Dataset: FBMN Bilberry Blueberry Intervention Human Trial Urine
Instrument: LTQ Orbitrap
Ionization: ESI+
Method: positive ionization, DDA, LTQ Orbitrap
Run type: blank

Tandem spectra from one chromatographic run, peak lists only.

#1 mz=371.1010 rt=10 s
BEGIN PEAKS
94.024, 14%
94.030, 16%
94.040, 14%
94.053, 18%
94.062, 15%
94.084, 15%
94.116, 15%
196.181, 12%
196.217, 15%
200.123, 16%
340.997, 49%
342.957, 15%
352.935, 12%
355.070, 100%
END PEAKS

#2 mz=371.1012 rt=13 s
BEGIN PEAKS
94.037, 18%
94.045, 15%
94.051, 16%
94.063, 22%
94.070, 15%
94.097, 19%
196.207, 14%
196.242, 14%
200.125, 15%
270.168, 16%
340.977, 44%
342.944, 19%
352.868, 13%
355.070, 100%
END PEAKS

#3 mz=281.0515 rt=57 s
BEGIN PEAKS
94.035, 9%
94.039, 9%
94.064, 17%
94.073, 10%
94.083, 13%
94.090, 14%
94.094, 10%
94.110, 13%
94.120, 13%
196.229, 10%
196.243, 12%
196.253, 10%
200.125, 14%
265.020, 100%
END PEAKS

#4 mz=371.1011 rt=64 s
BEGIN PEAKS
94.037, 12%
94.046, 18%
94.066, 18%
94.072, 16%
94.092, 12%
94.119, 14%
143.026, 13%
196.194, 11%
196.240, 12%
200.123, 18%
341.005, 33%
341.049, 13%
342.953, 11%
355.070, 100%
END PEAKS

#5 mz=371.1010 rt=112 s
BEGIN PEAKS
94.034, 17%
94.060, 12%
94.082, 13%
94.129, 9%
94.882, 9%
120.084, 10%
196.212, 9%
200.120, 15%
270.189, 13%
340.937, 9%
340.990, 33%
342.949, 10%
352.902, 10%
355.069, 100%
END PEAKS

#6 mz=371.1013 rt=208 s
BEGIN PEAKS
94.063, 7%
94.083, 14%
94.089, 8%
94.103, 14%
94.109, 7%
94.131, 9%
120.084, 8%
168.040, 7%
200.119, 11%
270.198, 10%
340.991, 36%
342.936, 12%
352.898, 9%
355.070, 100%
END PEAKS

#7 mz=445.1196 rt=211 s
BEGIN PEAKS
120.074, 11%
142.899, 7%
200.120, 15%
270.165, 12%
324.778, 8%
340.993, 33%
341.030, 9%
342.949, 10%
348.917, 6%
352.869, 11%
359.026, 6%
383.867, 6%
409.244, 10%
429.088, 100%
END PEAKS

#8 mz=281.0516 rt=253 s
BEGIN PEAKS
94.062, 17%
94.076, 12%
94.081, 9%
94.088, 22%
94.095, 10%
94.120, 16%
94.129, 12%
94.887, 11%
120.092, 11%
196.243, 12%
200.116, 18%
265.020, 100%
266.999, 14%
270.211, 11%
END PEAKS

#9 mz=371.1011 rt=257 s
BEGIN PEAKS
94.073, 8%
94.087, 10%
94.096, 18%
94.101, 11%
94.114, 12%
94.125, 11%
94.884, 7%
120.087, 10%
200.118, 13%
270.194, 11%
341.022, 39%
342.929, 11%
352.905, 12%
355.069, 100%
END PEAKS

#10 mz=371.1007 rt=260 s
BEGIN PEAKS
94.067, 12%
94.095, 15%
94.115, 10%
94.126, 10%
120.088, 10%
168.040, 10%
196.247, 12%
200.120, 17%
270.200, 11%
340.921, 8%
341.027, 38%
342.938, 16%
352.909, 11%
355.069, 100%
END PEAKS

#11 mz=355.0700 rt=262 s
BEGIN PEAKS
94.077, 15%
94.081, 10%
94.105, 21%
94.109, 10%
120.063, 10%
200.119, 14%
266.999, 33%
268.978, 12%
285.009, 100%
324.656, 13%
341.025, 50%
342.933, 11%
348.867, 10%
352.857, 10%
END PEAKS

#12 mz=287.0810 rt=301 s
BEGIN PEAKS
94.057, 5%
94.067, 5%
94.076, 6%
94.083, 9%
94.088, 5%
94.095, 6%
94.104, 6%
94.132, 5%
94.874, 5%
120.075, 8%
177.067, 100%
191.104, 6%
200.120, 7%
270.169, 7%
END PEAKS

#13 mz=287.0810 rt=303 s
BEGIN PEAKS
94.050, 4%
94.075, 8%
94.083, 5%
94.089, 4%
94.095, 4%
94.101, 7%
94.872, 5%
120.077, 4%
172.910, 3%
177.067, 100%
191.104, 5%
196.253, 5%
200.119, 8%
270.163, 6%
END PEAKS

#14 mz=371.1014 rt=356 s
BEGIN PEAKS
94.088, 16%
94.093, 20%
94.103, 18%
94.116, 15%
94.125, 16%
94.955, 11%
200.121, 20%
324.668, 11%
340.931, 13%
340.986, 51%
342.918, 17%
348.909, 10%
353.153, 15%
355.069, 100%
END PEAKS

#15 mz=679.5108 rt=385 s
BEGIN PEAKS
200.119, 12%
270.183, 11%
340.957, 23%
340.997, 19%
342.936, 12%
352.895, 9%
435.335, 12%
452.362, 9%
466.772, 17%
474.860, 10%
571.626, 17%
636.289, 9%
661.501, 100%
672.151, 26%
END PEAKS

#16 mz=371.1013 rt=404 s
BEGIN PEAKS
94.085, 8%
94.095, 8%
94.107, 9%
94.112, 13%
94.121, 15%
196.841, 8%
200.119, 17%
282.256, 8%
324.740, 8%
340.974, 47%
342.924, 17%
342.970, 8%
348.896, 11%
355.069, 100%
END PEAKS

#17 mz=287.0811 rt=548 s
BEGIN PEAKS
70.921, 6%
94.095, 6%
94.100, 5%
94.120, 10%
94.880, 7%
96.979, 4%
120.082, 10%
125.890, 4%
142.909, 5%
172.918, 4%
177.067, 100%
191.105, 4%
200.116, 9%
270.185, 10%
END PEAKS

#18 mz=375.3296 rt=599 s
BEGIN PEAKS
94.082, 7%
94.091, 7%
94.103, 7%
94.113, 8%
94.870, 5%
120.070, 5%
168.041, 4%
200.110, 8%
211.205, 26%
270.157, 7%
313.237, 100%
341.099, 22%
342.939, 6%
352.861, 7%
END PEAKS

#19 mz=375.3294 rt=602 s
BEGIN PEAKS
94.088, 10%
94.099, 5%
94.115, 8%
94.125, 6%
94.871, 6%
120.071, 6%
200.111, 7%
211.205, 23%
270.160, 8%
313.237, 100%
341.006, 7%
341.065, 26%
342.931, 13%
352.860, 12%
END PEAKS

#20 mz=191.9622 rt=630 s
BEGIN PEAKS
55.004, 11%
55.007, 19%
55.018, 23%
55.023, 12%
55.029, 12%
55.035, 27%
55.038, 15%
55.040, 13%
55.045, 13%
55.051, 12%
55.057, 16%
55.071, 13%
55.083, 11%
150.935, 100%
END PEAKS

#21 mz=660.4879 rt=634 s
BEGIN PEAKS
200.113, 15%
280.004, 7%
341.077, 44%
342.932, 13%
352.912, 7%
383.868, 7%
466.768, 19%
474.932, 9%
503.307, 8%
571.565, 8%
571.905, 14%
572.035, 15%
636.126, 8%
643.463, 100%
END PEAKS

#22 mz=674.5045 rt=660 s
BEGIN PEAKS
200.110, 6%
243.231, 7%
270.190, 6%
287.257, 7%
341.124, 19%
342.943, 6%
352.902, 6%
409.284, 5%
466.782, 10%
474.921, 5%
503.305, 10%
571.641, 10%
657.478, 100%
672.161, 12%
END PEAKS

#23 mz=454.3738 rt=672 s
BEGIN PEAKS
120.088, 10%
156.851, 9%
168.044, 7%
172.926, 10%
200.110, 14%
270.199, 14%
340.979, 9%
341.088, 45%
341.199, 8%
342.946, 13%
352.913, 13%
363.788, 18%
409.288, 9%
437.347, 100%
END PEAKS

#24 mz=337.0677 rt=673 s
BEGIN PEAKS
94.084, 10%
94.091, 11%
94.097, 10%
94.115, 17%
94.121, 14%
94.132, 15%
94.878, 13%
120.081, 14%
200.112, 19%
270.181, 19%
305.093, 17%
308.065, 45%
309.070, 61%
337.068, 100%
END PEAKS

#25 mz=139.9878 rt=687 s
BEGIN PEAKS
55.037, 34%
55.040, 22%
55.048, 35%
55.052, 29%
55.059, 30%
55.062, 29%
55.066, 27%
55.069, 21%
55.071, 38%
55.073, 48%
55.081, 23%
98.961, 42%
116.972, 31%
126.967, 100%
END PEAKS

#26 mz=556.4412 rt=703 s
BEGIN PEAKS
172.941, 5%
200.111, 10%
270.218, 7%
324.955, 4%
340.995, 6%
341.110, 27%
341.206, 5%
342.935, 8%
352.940, 6%
371.224, 7%
409.324, 6%
466.773, 10%
474.909, 5%
539.415, 100%
END PEAKS

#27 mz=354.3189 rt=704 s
BEGIN PEAKS
94.129, 13%
94.883, 13%
120.086, 11%
172.925, 9%
200.109, 17%
270.196, 19%
285.010, 16%
313.292, 40%
325.020, 9%
331.303, 100%
341.083, 53%
341.191, 11%
342.941, 17%
348.928, 9%
END PEAKS

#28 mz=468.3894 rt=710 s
BEGIN PEAKS
120.095, 10%
142.922, 6%
168.074, 4%
172.936, 6%
200.111, 10%
270.214, 11%
341.096, 32%
342.937, 9%
348.929, 6%
352.932, 10%
409.317, 7%
451.362, 100%
464.156, 4%
466.778, 14%
END PEAKS
